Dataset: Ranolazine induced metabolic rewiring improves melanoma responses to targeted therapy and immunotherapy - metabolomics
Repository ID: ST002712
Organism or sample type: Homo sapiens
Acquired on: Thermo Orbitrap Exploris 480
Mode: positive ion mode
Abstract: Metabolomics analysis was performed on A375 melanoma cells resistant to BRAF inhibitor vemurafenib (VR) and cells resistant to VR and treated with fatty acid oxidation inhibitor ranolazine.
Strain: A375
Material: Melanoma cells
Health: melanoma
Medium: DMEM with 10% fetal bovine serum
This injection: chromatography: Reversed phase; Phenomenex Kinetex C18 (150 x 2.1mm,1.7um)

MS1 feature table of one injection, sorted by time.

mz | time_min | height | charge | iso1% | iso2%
370.355 | 0.96 | 4.5e4 | - | - | -
271.282 | 0.96 | 4.1e4 | - | - | -
208.131 | 0.97 | 4.4e4 | - | - | -
128.951 | 0.98 | 4.4e4 | - | - | -
222.113 | 0.98 | 3.8e4 | - | - | -
227.201 | 0.98 | 6.5e4 | - | - | -
75.055 | 0.99 | 8.6e4 | - | - | -
284.099 | 0.99 | 7.7e4 | - | - | -
90.008 | 0.99 | 8.7e4 | - | - | -
224.128 | 0.99 | 4.1e4 | - | - | -
313.274 | 1.00 | 1.6e5 | - | - | -
269.088 | 1.00 | 8.0e4 | - | - | -
291.070 | 1.00 | 5.2e4 | - | - | -
88.023 | 1.01 | 5.4e4 | - | - | -
111.522 | 1.02 | 4.2e4 | - | - | -
160.116 | 1.02 | 1.3e5 | - | - | -
90.008 | 1.02 | 1.1e5 | - | - | -
99.014 | 1.03 | 9.8e4 | - | - | -
213.185 | 1.03 | 5.4e4 | - | - | -
153.998 | 1.03 | 6.7e4 | - | - | -
123.040 | 1.04 | 3.9e4 | - | - | -
99.014 | 1.04 | 1.3e5 | - | - | -
283.263 | 1.05 | 3.0e5 | - | - | -
267.232 | 1.05 | 5.1e4 | - | - | -
171.102 | 1.05 | 4.7e4 | - | - | -
90.008 | 1.06 | 1.0e5 | - | - | -
265.253 | 1.06 | 6.8e4 | - | - | -
111.521 | 1.07 | 3.9e4 | - | - | -
90.008 | 1.08 | 9.8e4 | - | - | -
102.536 | 1.08 | 8.2e4 | - | - | -
403.215 | 1.08 | 5.9e4 | - | - | -
162.058 | 1.08 | 7.1e4 | - | - | -
120.089 | 1.09 | 7.7e4 | - | - | -
110.522 | 1.09 | 5.4e4 | - | - | -
189.123 | 1.09 | 3.9e4 | - | - | -
99.014 | 1.10 | 1.1e5 | - | - | -
88.023 | 1.11 | 5.9e4 | - | - | -
159.102 | 1.11 | 3.8e4 | - | - | -
73.532 | 1.11 | 3.5e5 | - | - | -
99.512 | 1.12 | 5.1e5 | - | - | -
173.078 | 1.12 | 9.3e4 | - | - | -
170.154 | 1.12 | 3.8e4 | - | - | -
330.163 | 1.12 | 1.8e5 | - | - | -
253.216 | 1.12 | 8.6e4 | - | - | -
83.517 | 1.12 | 4.8e4 | - | - | -
110.522 | 1.13 | 5.6e4 | - | - | -
87.092 | 1.13 | 1.0e5 | - | - | -
341.305 | 1.13 | 5.9e4 | - | - | -
171.101 | 1.13 | 4.6e4 | - | - | -
88.023 | 1.14 | 4.1e4 | - | - | -
157.122 | 1.14 | 6.8e4 | - | - | -
111.521 | 1.14 | 3.8e4 | - | - | -
157.086 | 1.15 | 5.9e4 | - | - | -
116.524 | 1.15 | 4.1e4 | - | - | -
161.096 | 1.15 | 3.9e4 | - | - | -
143.082 | 1.16 | 4.1e5 | - | - | -
102.034 | 1.16 | 6.7e5 | - | - | -
110.522 | 1.16 | 6.2e4 | - | - | -
101.071 | 1.16 | 5.3e4 | - | - | -
74.531 | 1.16 | 5.1e4 | - | - | -
314.277 | 1.16 | 4.2e4 | - | - | -
90.008 | 1.17 | 1.1e5 | - | - | -
145.097 | 1.17 | 1.1e5 | - | - | -
110.522 | 1.18 | 5.8e4 | - | - | -
102.553 | 1.18 | 4.7e4 | - | - | -
119.086 | 1.18 | 7.8e5 | - | - | -
99.014 | 1.18 | 9.9e4 | - | - | -
90.008 | 1.18 | 9.7e4 | - | - | -
82.537 | 1.19 | 7.4e5 | - | - | -
237.221 | 1.19 | 7.3e4 | - | - | -
88.023 | 1.19 | 6.1e4 | - | - | -
122.068 | 1.20 | 6.1e4 | - | - | -
227.410 | 1.20 | 6.9e4 | - | - | -
171.993 | 1.21 | 1.3e5 | - | - | -
111.039 | 1.21 | 8.0e4 | - | - | -
129.102 | 1.21 | 5.3e4 | - | - | -
99.014 | 1.21 | 1.1e5 | - | - | -
167.999 | 1.21 | 4.6e4 | - | - | -
88.023 | 1.22 | 5.1e4 | - | - | -
185.117 | 1.23 | 3.9e4 | - | - | -
99.531 | 1.24 | 2.3e5 | - | - | -
95.044 | 1.25 | 4.0e4 | - | - | -
90.008 | 1.25 | 1.1e5 | - | - | -
185.154 | 1.25 | 5.7e4 | - | - | -
88.023 | 1.25 | 5.4e4 | - | - | -
85.065 | 1.25 | 4.7e4 | - | - | -
111.522 | 1.25 | 4.3e4 | - | - | -
299.258 | 1.26 | 1.1e5 | - | - | -
91.028 | 1.27 | 1.5e5 | - | - | -
221.154 | 1.27 | 4.7e4 | - | - | -
99.512 | 1.27 | 4.8e5 | - | - | -
110.542 | 1.27 | 1.4e5 | - | - | -
82.022 | 1.27 | 1.2e5 | - | - | -
148.977 | 1.27 | 6.9e4 | - | - | -
269.248 | 1.28 | 1.0e5 | - | - | -
110.522 | 1.28 | 6.1e4 | - | - | -
88.023 | 1.28 | 6.0e4 | - | - | -
99.014 | 1.28 | 1.0e5 | - | - | -
100.039 | 1.30 | 5.6e4 | - | - | -
298.086 | 1.30 | 5.5e4 | - | - | -
111.522 | 1.30 | 4.5e4 | - | - | -
81.070 | 1.30 | 5.4e4 | - | - | -
157.086 | 1.30 | 4.8e4 | - | - | -
162.998 | 1.31 | 9.2e4 | - | - | -
190.979 | 1.31 | 4.4e4 | - | - | -
83.536 | 1.31 | 1.0e5 | - | - | -
300.061 | 1.31 | 4.7e4 | - | - | -
90.008 | 1.32 | 1.2e5 | - | - | -
99.014 | 1.33 | 1.2e5 | - | - | -
130.967 | 1.34 | 1.1e5 | - | - | -
73.065 | 1.34 | 8.8e4 | - | - | -
88.023 | 1.34 | 6.1e4 | - | - | -
104.542 | 1.34 | 2.5e5 | - | - | -
84.028 | 1.35 | 5.1e4 | - | - | -
117.055 | 1.35 | 4.7e4 | - | - | -
93.034 | 1.36 | 7.4e4 | - | - | -
178.086 | 1.36 | 4.5e4 | - | - | -
99.014 | 1.37 | 1.3e5 | - | - | -
90.028 | 1.37 | 5.6e4 | - | - | -
79.018 | 1.38 | 5.4e5 | - | - | -
299.062 | 1.38 | 2.1e5 | - | - | -
299.079 | 1.38 | 1.3e5 | - | - | -
157.097 | 1.38 | 1.6e5 | - | - | -
90.008 | 1.38 | 9.2e4 | - | - | -
239.237 | 1.39 | 6.0e4 | - | - | -
360.319 | 1.39 | 4.7e4 | - | - | -
87.081 | 1.40 | 3.2e5 | - | - | -
90.008 | 1.40 | 9.9e4 | - | - | -
150.014 | 1.40 | 9.1e4 | - | - | -
269.284 | 1.40 | 4.3e4 | - | - | -
227.410 | 1.40 | 7.2e4 | - | - | -
92.522 | 1.41 | 5.9e4 | - | - | -
151.035 | 1.42 | 1.1e5 | - | - | -
332.288 | 1.42 | 9.8e4 | - | - | -
143.034 | 1.42 | 9.0e4 | - | - | -
149.953 | 1.42 | 5.2e4 | - | - | -
190.993 | 1.42 | 4.2e4 | - | - | -
99.512 | 1.43 | 4.5e5 | - | - | -
120.081 | 1.43 | 2.3e5 | 1 | 11 | 9
250.612 | 1.43 | 4.8e4 | - | - | -
83.039 | 1.43 | 4.6e4 | - | - | -
185.117 | 1.43 | 4.0e4 | - | - | -
70.013 | 1.43 | 7.2e5 | - | - | -
120.024 | 1.43 | 1.1e5 | - | - | -
90.008 | 1.43 | 1.1e5 | - | - | -
87.004 | 1.43 | 9.9e4 | - | - | -
132.004 | 1.43 | 8.0e4 | - | - | -
91.054 | 1.43 | 4.0e4 | - | - | -
99.034 | 1.44 | 5.2e4 | - | - | -
87.044 | 1.44 | 5.2e4 | - | - | -
172.097 | 1.44 | 5.1e4 | - | - | -
141.959 | 1.44 | 4.1e5 | - | - | -
115.087 | 1.44 | 3.2e5 | - | - | -
145.035 | 1.44 | 1.2e5 | - | - | -
209.092 | 1.44 | 4.5e4 | - | - | -
198.001 | 1.45 | 7.9e4 | - | - | -
143.997 | 1.45 | 7.1e4 | - | - | -
236.939 | 1.45 | 6.1e4 | - | - | -
69.070 | 1.45 | 6.7e4 | - | - | -
110.522 | 1.45 | 4.6e4 | - | - | -
159.964 | 1.45 | 4.2e4 | - | - | -
128.019 | 1.46 | 3.9e4 | - | - | -
94.045 | 1.46 | 2.7e5 | - | - | -
97.991 | 1.47 | 4.4e4 | - | - | -
113.547 | 1.47 | 4.2e4 | - | - | -
115.039 | 1.47 | 7.6e4 | - | - | -
519.139 | 1.47 | 7.4e4 | - | - | -
172.018 | 1.47 | 4.4e4 | - | - | -
159.102 | 1.47 | 4.0e4 | - | - | -
161.092 | 1.47 | 3.8e4 | - | - | -
445.120 | 1.48 | 7.8e4 | - | - | -
99.014 | 1.48 | 1.1e5 | - | - | -
298.082 | 1.48 | 1.8e5 | - | - | -
135.081 | 1.48 | 8.4e4 | - | - | -
88.023 | 1.48 | 6.8e4 | - | - | -
204.087 | 1.48 | 6.1e4 | - | - | -
125.986 | 1.49 | 3.5e5 | - | - | -
130.008 | 1.49 | 2.3e5 | - | - | -
103.039 | 1.49 | 6.4e4 | - | - | -
71.029 | 1.49 | 6.0e4 | - | - | -
99.044 | 1.49 | 8.7e4 | - | - | -
176.013 | 1.50 | 1.6e5 | - | - | -
199.029 | 1.50 | 5.0e4 | - | - | -
189.980 | 1.50 | 4.7e4 | - | - | -
173.030 | 1.50 | 6.5e4 | - | - | -
223.064 | 1.51 | 3.0e5 | - | - | -
148.019 | 1.51 | 9.8e4 | - | - | -
131.082 | 1.51 | 6.9e4 | - | - | -
74.032 | 1.51 | 5.2e4 | - | - | -
90.008 | 1.51 | 1.0e5 | - | - | -
83.038 | 1.51 | 9.4e4 | - | - | -
96.553 | 1.52 | 6.5e4 | - | - | -
241.607 | 1.52 | 3.8e4 | - | - | -
167.013 | 1.52 | 1.7e5 | - | - | -
88.023 | 1.52 | 4.7e4 | - | - | -
102.013 | 1.52 | 3.8e4 | - | - | -
83.086 | 1.53 | 6.8e4 | - | - | -
110.522 | 1.53 | 5.8e4 | - | - | -
101.060 | 1.53 | 7.7e4 | - | - | -
255.196 | 1.53 | 4.4e4 | - | - | -
267.268 | 1.54 | 7.1e4 | - | - | -
143.040 | 1.54 | 2.2e5 | - | - | -
207.985 | 1.55 | 1.1e5 | - | - | -
159.006 | 1.55 | 5.4e4 | - | - | -
99.014 | 1.55 | 1.2e5 | - | - | -
159.969 | 1.55 | 1.1e5 | - | - | -
281.051 | 1.55 | 9.4e4 | - | - | -
301.474 | 1.56 | 6.5e4 | - | - | -
241.216 | 1.56 | 8.5e4 | - | - | -
199.997 | 1.57 | 3.9e4 | - | - | -
403.247 | 1.58 | 6.9e4 | - | - | -
224.063 | 1.58 | 4.9e4 | - | - | -
257.968 | 1.58 | 3.7e4 | - | - | -
88.023 | 1.59 | 6.8e4 | - | - | -
255.232 | 1.59 | 2.4e5 | - | - | -
139.982 | 1.59 | 6.9e4 | - | - | -
90.008 | 1.60 | 1.1e5 | - | - | -
171.102 | 1.60 | 5.7e4 | - | - | -
99.014 | 1.60 | 1.1e5 | - | - | -
371.101 | 1.60 | 6.0e4 | - | - | -
606.920 | 1.61 | 7.2e4 | - | - | -
594.158 | 1.61 | 4.0e4 | - | - | -
173.117 | 1.62 | 1.5e5 | - | - | -
101.096 | 1.62 | 1.4e5 | - | - | -
124.039 | 1.62 | 7.5e4 | - | - | -
100.014 | 1.62 | 4.2e4 | - | - | -
159.065 | 1.63 | 4.0e4 | - | - | -
144.066 | 1.63 | 7.5e4 | - | - | -
132.121 | 1.64 | 5.5e4 | - | - | -
508.003 | 1.66 | 5.0e4 | - | - | -
114.972 | 1.66 | 6.1e4 | - | - | -
171.101 | 1.66 | 4.7e4 | - | - | -
145.050 | 1.66 | 4.0e5 | - | - | -
99.014 | 1.66 | 9.5e4 | - | - | -
143.070 | 1.66 | 5.5e4 | - | - | -
90.008 | 1.67 | 8.2e4 | - | - | -
88.023 | 1.67 | 4.1e4 | - | - | -
102.128 | 1.69 | 9.5e4 | - | - | -
225.185 | 1.69 | 5.0e4 | - | - | -
156.966 | 1.69 | 6.4e4 | - | - | -
76.039 | 1.70 | 5.0e5 | - | - | -
142.086 | 1.70 | 5.5e4 | - | - | -
110.522 | 1.70 | 7.6e4 | - | - | -
186.956 | 1.70 | 3.8e5 | - | - | -
241.180 | 1.70 | 4.3e4 | - | - | -
194.118 | 1.71 | 2.0e5 | - | - | -
128.071 | 1.71 | 7.2e4 | - | - | -
171.076 | 1.71 | 7.6e4 | - | - | -
233.150 | 1.71 | 3.8e4 | - | - | -
271.227 | 1.72 | 1.5e5 | - | - | -
176.972 | 1.72 | 1.3e5 | - | - | -
210.113 | 1.72 | 8.2e4 | - | - | -
112.112 | 1.72 | 4.8e4 | - | - | -
72.044 | 1.72 | 3.9e4 | - | - | -
220.118 | 1.73 | 2.6e5 | 1 | 12 | -
247.167 | 1.73 | 1.6e5 | - | - | -
99.014 | 1.73 | 1.0e5 | - | - | -
242.100 | 1.73 | 4.8e4 | - | - | -
173.078 | 1.73 | 2.5e5 | - | - | -
122.097 | 1.73 | 1.2e5 | - | - | -
178.123 | 1.73 | 8.0e4 | - | - | -
113.060 | 1.73 | 7.8e4 | - | - | -
151.096 | 1.73 | 5.2e4 | - | - | -
224.128 | 1.73 | 4.3e4 | - | - | -
189.123 | 1.73 | 4.0e4 | - | - | -
206.139 | 1.73 | 4.0e4 | - | - | -
638.807 | 1.74 | 1.4e5 | - | - | -
639.058 | 1.74 | 7.7e4 | - | - | -
606.783 | 1.74 | 1.8e5 | - | - | -
184.058 | 1.74 | 1.1e5 | - | - | -
203.139 | 1.74 | 5.1e4 | - | - | -
187.096 | 1.74 | 4.3e4 | - | - | -
110.522 | 1.75 | 7.0e4 | - | - | -
340.465 | 1.75 | 6.4e4 | - | - | -
292.103 | 1.75 | 5.0e4 | - | - | -
403.219 | 1.75 | 4.3e4 | - | - | -
185.116 | 1.75 | 3.7e4 | - | - | -
166.086 | 1.75 | 1.4e5 | - | - | -
217.105 | 1.75 | 8.3e5 | 1 | 9 | -
195.123 | 1.75 | 4.5e5 | - | - | -
240.181 | 1.75 | 8.4e4 | - | - | -
192.138 | 1.75 | 5.3e4 | - | - | -
298.097 | 1.76 | 3.8e5 | - | - | -
229.155 | 1.76 | 2.1e5 | - | - | -
231.084 | 1.76 | 1.4e5 | - | - | -
253.118 | 1.76 | 5.8e4 | - | - | -
146.118 | 1.76 | 2.4e5 | - | - | -
239.149 | 1.77 | 7.9e5 | 1 | 11 | -
261.131 | 1.77 | 6.7e5 | - | - | -
176.074 | 1.77 | 4.5e5 | - | - | -
348.070 | 1.77 | 2.7e5 | - | - | -
439.101 | 1.77 | 2.2e5 | - | - | -
256.175 | 1.77 | 2.0e5 | - | - | -
284.207 | 1.77 | 1.3e5 | - | - | -
786.165 | 1.77 | 1.2e5 | 1 | 33 | -
237.123 | 1.77 | 8.9e4 | - | - | -
223.108 | 1.77 | 8.7e4 | - | - | -
420.545 | 1.77 | 4.0e4 | - | - | -
417.927 | 1.77 | 3.7e5 | 3 | 55 | -
231.170 | 1.77 | 3.2e5 | - | - | -
388.916 | 1.77 | 3.2e5 | 3 | 72 | -
275.110 | 1.77 | 1.6e5 | - | - | -
261.145 | 1.77 | 1.2e5 | - | - | -
263.143 | 1.77 | 7.7e4 | - | - | -
146.060 | 1.77 | 6.4e4 | - | - | -
206.094 | 1.77 | 5.9e4 | - | - | -
300.202 | 1.78 | 3.2e5 | 1 | 12 | -
283.175 | 1.78 | 2.9e5 | - | - | -
203.091 | 1.78 | 1.0e5 | - | - | -
243.084 | 1.78 | 7.2e4 | - | - | -
403.216 | 1.78 | 5.7e4 | - | - | -
121.966 | 1.78 | 4.1e4 | - | - | -
457.112 | 1.78 | 4.0e5 | 1 | 16 | -
438.236 | 1.78 | 3.1e5 | 2 | 39 | -
305.157 | 1.78 | 2.7e5 | - | - | -
99.081 | 1.78 | 1.9e5 | - | - | -
229.137 | 1.78 | 1.4e5 | - | - | -
295.165 | 1.78 | 9.0e4 | - | - | -
344.228 | 1.79 | 6.4e5 | 1 | 15 | -
157.084 | 1.79 | 5.4e5 | 1 | 5 | -
349.183 | 1.79 | 2.7e5 | - | - | -
180.102 | 1.79 | 2.7e5 | - | - | -
327.201 | 1.79 | 2.6e5 | - | - | -
265.155 | 1.79 | 1.1e5 | - | - | -
319.136 | 1.79 | 9.5e4 | - | - | -
434.241 | 1.79 | 6.8e4 | - | - | -
314.181 | 1.79 | 6.4e4 | - | - | -
796.879 | 1.79 | 4.9e4 | - | - | -
329.150 | 1.79 | 4.0e4 | - | - | -
135.102 | 1.79 | 3.6e5 | - | - | -
534.647 | 1.79 | 2.8e5 | 3 | 81 | -
246.170 | 1.79 | 1.7e5 | - | - | -
227.089 | 1.79 | 1.5e5 | - | - | -
401.237 | 1.79 | 1.5e5 | - | - | -
358.207 | 1.79 | 1.3e5 | - | - | -
433.248 | 1.79 | 1.1e5 | - | - | -
363.163 | 1.79 | 9.2e4 | - | - | -
401.488 | 1.79 | 8.8e4 | - | - | -
201.110 | 1.79 | 5.8e4 | - | - | -
316.212 | 1.79 | 5.6e4 | - | - | -
245.186 | 1.79 | 8.2e5 | 1 | 11 | -
388.254 | 1.79 | 5.4e5 | - | - | -
377.146 | 1.79 | 2.9e5 | - | - | -
272.186 | 1.79 | 2.0e5 | - | - | -
393.209 | 1.79 | 1.7e5 | - | - | -
371.228 | 1.79 | 1.6e5 | - | - | -
225.110 | 1.79 | 1.0e5 | - | - | -
110.522 | 1.79 | 9.9e4 | - | - | -
183.099 | 1.79 | 7.9e4 | - | - | -
623.152 | 1.79 | 7.8e4 | - | - | -
623.353 | 1.79 | 6.8e4 | - | - | -
432.280 | 1.80 | 3.9e5 | - | - | -
415.254 | 1.80 | 1.1e5 | - | - | -
437.236 | 1.80 | 1.0e5 | - | - | -
402.233 | 1.80 | 1.0e5 | - | - | -
143.107 | 1.80 | 8.4e4 | - | - | -
622.952 | 1.80 | 8.4e4 | - | - | -
227.175 | 1.80 | 5.8e4 | - | - | -
334.222 | 1.80 | 5.4e4 | - | - | -
304.212 | 1.80 | 5.2e4 | - | - | -
210.135 | 1.80 | 6.3e5 | - | - | -
279.170 | 1.80 | 5.2e5 | 1 | 16 | -
130.159 | 1.80 | 4.0e5 | - | - | -
476.307 | 1.80 | 2.7e5 | - | - | -
219.113 | 1.80 | 2.5e5 | - | - | -
289.162 | 1.80 | 2.3e5 | - | - | -
451.831 | 1.80 | 2.2e5 | 3 | 56 | -
156.102 | 1.80 | 1.1e5 | - | - | -
115.076 | 1.80 | 9.9e4 | - | - | -
288.144 | 1.80 | 9.8e4 | - | - | -
202.086 | 1.80 | 8.7e4 | - | - | -
196.094 | 1.80 | 8.1e4 | - | - | -
459.280 | 1.80 | 7.9e4 | - | - | -
299.146 | 1.80 | 6.9e4 | - | - | -
174.112 | 1.80 | 6.9e4 | - | - | -
257.100 | 1.81 | 4.0e5 | 1 | 10 | -
165.076 | 1.81 | 2.5e5 | - | - | -
190.090 | 1.81 | 1.5e5 | - | - | -
217.107 | 1.81 | 1.3e5 | - | - | -
267.180 | 1.81 | 1.1e5 | - | - | -
129.055 | 1.81 | 7.9e4 | - | - | -
525.288 | 1.81 | 5.8e4 | - | - | -
503.306 | 1.81 | 5.8e4 | - | - | -
183.086 | 1.81 | 5.0e4 | - | - | -
184.170 | 1.81 | 4.6e4 | - | - | -
269.099 | 1.81 | 4.6e4 | - | - | -
520.333 | 1.81 | 2.1e5 | - | - | -
564.359 | 1.81 | 1.3e5 | - | - | -
318.227 | 1.81 | 8.5e4 | - | - | -
313.155 | 1.81 | 8.3e4 | - | - | -
592.295 | 1.81 | 7.0e4 | - | - | -
490.286 | 1.81 | 5.7e4 | - | - | -
147.065 | 1.81 | 5.6e4 | - | - | -
167.070 | 1.81 | 4.7e4 | - | - | -
259.115 | 1.81 | 4.2e4 | - | - | -
343.173 | 1.81 | 4.0e4 | - | - | -
160.170 | 1.82 | 1.4e5 | - | - | -
195.088 | 1.82 | 1.2e5 | - | - | -
390.197 | 1.82 | 1.1e5 | - | - | -
608.386 | 1.82 | 8.6e4 | - | - | -
